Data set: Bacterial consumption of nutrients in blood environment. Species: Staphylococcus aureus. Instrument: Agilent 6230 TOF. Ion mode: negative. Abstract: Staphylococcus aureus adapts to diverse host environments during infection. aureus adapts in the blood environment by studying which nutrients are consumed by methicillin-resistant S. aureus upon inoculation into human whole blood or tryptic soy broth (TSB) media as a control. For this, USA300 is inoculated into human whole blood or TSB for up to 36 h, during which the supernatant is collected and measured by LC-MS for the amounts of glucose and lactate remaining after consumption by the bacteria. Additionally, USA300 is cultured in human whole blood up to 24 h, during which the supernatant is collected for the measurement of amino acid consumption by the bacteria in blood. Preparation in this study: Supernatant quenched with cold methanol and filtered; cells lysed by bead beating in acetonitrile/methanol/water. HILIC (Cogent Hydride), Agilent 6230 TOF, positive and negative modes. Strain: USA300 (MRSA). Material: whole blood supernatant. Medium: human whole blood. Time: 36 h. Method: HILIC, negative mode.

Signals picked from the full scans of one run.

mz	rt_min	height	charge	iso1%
136.984	5.75	1.1e4	-	-
210.968	5.75	1.1e4	-	-
1074.515	5.75	7.1e3	-	-
206.959	5.77	7.5e3	-	-
250.964	5.79	7.6e3	-	-
740.491	5.82	1.6e4	1	39
181.976	5.82	1.4e4	-	-
1038.001	5.84	7.0e3	-	-
218.934	5.87	1.0e4	-	-
1021.675	5.89	1.1e4	-	-
170.947	5.90	7.3e3	-	-
855.833	5.92	1.1e4	-	-
154.974	5.95	1.2e4	-	-
1153.792	5.97	6.7e3	-	-
779.862	5.97	6.5e3	-	-
1093.790	5.99	9.8e3	-	-
923.820	5.99	9.3e3	-	-
1119.783	5.99	8.2e3	-	-
847.848	5.99	7.4e3	-	-
1187.784	5.99	6.6e3	-	-
1025.802	6.00	1.0e4	-	-
821.839	6.00	9.5e3	1	59
889.826	6.02	9.8e3	-	-
623.416	6.02	7.5e3	-	-
385.937	6.05	1.4e4	-	-
685.864	6.07	9.1e3	-	-
495.302	6.07	7.5e3	-	-
788.845	6.07	6.5e3	-	-
1059.795	6.09	1.0e4	-	-
719.858	6.09	9.9e3	-	-
991.808	6.09	9.6e3	-	-
651.871	6.09	8.6e3	1	50
554.903	6.09	7.5e3	-	-
1017.815	6.09	7.2e3	-	-
57.976	6.10	1.1e4	-	-
1037.997	6.10	7.5e3	-	-
813.854	6.10	6.8e3	-	-
649.512	6.12	1.7e4	-	-
949.829	6.14	7.2e3	-	-
714.843	6.15	1.5e4	-	-
646.855	6.15	1.4e4	-	-
753.852	6.15	1.0e4	1	51
617.877	6.15	8.1e3	-	-
204.087	6.20	6.7e3	-	-
198.012	6.22	8.0e3	-	-
238.930	6.22	6.8e3	-	-
787.846	6.24	1.0e4	1	58
623.425	6.24	8.8e3	-	-
1038.803	6.25	1.1e4	-	-
1106.794	6.27	1.0e4	-	-
1140.780	6.27	9.6e3	1	49
218.937	6.29	7.4e3	-	-
1174.780	6.30	9.6e3	1	74
834.843	6.32	1.6e4	-	-
902.831	6.32	1.3e4	1	32
970.818	6.32	1.2e4	1	33
868.830	6.32	1.1e4	1	41
1072.794	6.32	9.6e3	1	46
1004.805	6.32	9.5e3	1	40
630.882	6.34	1.6e4	-	-
766.856	6.34	1.6e4	1	30
936.818	6.34	8.8e3	-	-
698.869	6.35	1.8e4	-	-
877.823	6.35	7.7e3	-	-
1022.778	6.35	6.8e3	-	-
863.821	6.35	6.7e3	-	-
944.807	6.39	1.8e4	1	33
1080.781	6.39	1.4e4	1	42
732.855	6.39	1.3e4	-	-
800.844	6.39	1.2e4	-	-
664.868	6.39	1.2e4	1	31
978.796	6.39	8.9e3	1	47
809.835	6.39	8.0e3	1	62
1182.767	6.39	6.5e3	-	-
1012.795	6.40	1.4e4	1	33
1148.769	6.40	9.9e3	1	58
1114.773	6.40	7.6e3	-	-
170.944	6.40	7.3e3	-	-
1190.753	6.40	6.8e3	1	64
842.821	6.42	9.7e3	-	-
1046.780	6.42	9.2e3	1	52
910.807	6.42	9.0e3	1	46
605.877	6.42	8.4e3	-	-
1122.766	6.42	8.0e3	1	61
198.012	6.42	6.7e3	-	-
808.832	6.44	3.2e4	-	-
876.820	6.44	2.2e4	-	-
782.830	6.44	1.2e4	1	38
774.833	6.44	1.0e4	-	-
1054.776	6.44	9.1e3	-	-
986.790	6.44	9.0e3	-	-
673.864	6.44	8.3e3	-	-
136.983	6.44	7.2e3	-	-
985.634	6.44	7.1e3	-	-
740.845	6.45	3.9e4	1	22
1088.764	6.45	6.7e3	-	-
940.633	6.47	1.6e4	1	45
1021.675	6.47	1.2e4	-	-
850.818	6.47	1.1e4	-	-
1164.740	6.47	8.0e3	1	48
